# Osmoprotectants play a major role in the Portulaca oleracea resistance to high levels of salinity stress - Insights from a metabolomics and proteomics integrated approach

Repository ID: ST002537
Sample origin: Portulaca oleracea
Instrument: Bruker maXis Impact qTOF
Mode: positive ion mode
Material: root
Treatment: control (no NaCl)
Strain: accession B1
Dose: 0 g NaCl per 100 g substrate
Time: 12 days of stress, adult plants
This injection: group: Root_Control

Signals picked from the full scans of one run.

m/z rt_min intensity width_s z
164.1 6.07 4.9e5 4 1
186.1 6.07 3.1e4 4 -
180.1 6.07 2.0e4 5 1
349.1 6.07 9.2e3 4 1
202.0 6.07 5.2e3 3 -
136.1 6.08 2.4e4 4 1
494.2 6.16 3.3e3 4 -
316.1 6.26 1.0e4 11 1
195.1 6.35 2.7e3 6 -
494.2 6.36 3.5e3 4 -
482.2 6.40 7.3e3 4 1
622.2 6.44 2.8e3 4 -
331.2 6.46 3.9e3 4 -
370.0 6.47 2.7e3 9 -
180.1 6.49 3.5e3 8 -
330.2 6.49 5.4e3 3 -
655.2 6.52 3.5e3 7 -
339.1 6.53 1.0e4 8 -
281.1 6.53 3.1e3 5 -
686.2 6.53 3.0e3 7 -
137.1 6.54 9.5e3 7 -
334.1 6.54 5.0e4 4 1
155.1 6.54 1.1e4 7 1
355.1 6.54 3.9e3 8 -
650.3 6.54 3.4e3 3 1
317.1 6.55 4.7e3 4 -
263.1 6.55 4.0e3 4 -
482.2 6.55 3.9e3 4 1
252.2 6.57 3.1e3 10 -
300.1 6.71 3.4e4 4 1
482.2 6.78 9.1e3 3 1
239.1 6.81 4.4e3 4 -
332.1 6.86 2.8e3 3 -
205.1 6.92 3.2e3 4 -
188.1 6.94 1.2e4 3 1
286.1 7.03 9.3e4 4 1
272.1 7.04 8.7e3 4 1
318.1 7.06 4.1e3 5 -
300.1 7.11 3.1e3 4 -
600.2 7.15 5.2e3 4 1
283.2 7.16 6.0e3 3 -
195.1 7.17 2.6e3 5 -
314.1 7.20 4.1e3 6 -
420.1 7.34 2.9e3 3 -
270.1 7.41 8.9e3 4 1
409.1 7.42 3.9e3 4 -
327.2 7.44 3.2e3 3 -
160.0 7.52 1.1e4 2 1
174.1 7.53 1.4e4 4 1
333.1 7.53 8.9e3 4 1
191.1 7.53 7.0e3 4 -
236.2 7.53 2.6e3 2 -
350.1 7.54 2.0e5 3 1
106.1 7.54 2.0e4 3 1
699.2 7.54 1.7e4 3 1
192.0 7.54 1.4e4 3 1
305.1 7.54 2.7e3 3 -
160.0 7.55 1.4e4 2 1
372.1 7.55 5.8e3 4 -
388.1 7.55 4.2e3 4 -
318.1 7.60 2.1e4 4 1
149.0 7.82 6.0e3 15 -
382.1 8.28 4.3e3 4 -
195.1 8.34 2.5e3 5 -
391.1 8.35 4.5e3 4 -
223.1 8.36 3.9e3 5 -
268.1 8.36 3.1e3 4 -
206.1 8.64 6.0e3 4 -
252.1 8.64 4.0e3 4 -
267.1 8.79 3.1e3 4 -
545.2 8.90 2.6e3 4 -
219.1 8.91 7.4e3 4 -
237.1 8.92 5.8e3 5 -
339.1 9.17 3.0e3 4 -
164.1 9.23 1.9e4 5 -
180.1 9.23 1.4e4 6 1
178.0 9.24 7.4e3 5 -
325.1 9.24 3.0e3 5 -
165.1 9.24 2.9e3 5 -
258.0 9.24 2.6e3 7 -
162.1 9.25 4.1e3 6 -
103.1 9.76 2.5e3 15 -
194.1 10.06 2.9e3 27 -
325.1 10.63 1.6e4 3 1
339.1 10.64 1.2e4 5 1
341.1 10.64 3.6e3 7 -
355.1 10.64 2.7e3 5 -
323.1 10.65 3.6e3 3 -
324.1 10.65 3.2e3 4 -
373.1 10.65 2.8e3 8 -
423.2 11.17 2.6e3 4 -
418.2 11.18 8.8e3 5 1
173.2 11.37 2.9e3 6 -
226.2 11.58 1.6e4 5 1
203.0 12.05 2.8e3 132 -
102.1 12.19 3.6e3 178 -
142.0 12.46 3.0e3 120 -
84.1 12.53 9.5e3 389 -
175.1 12.57 2.8e3 10 -
193.2 12.59 3.6e3 10 -
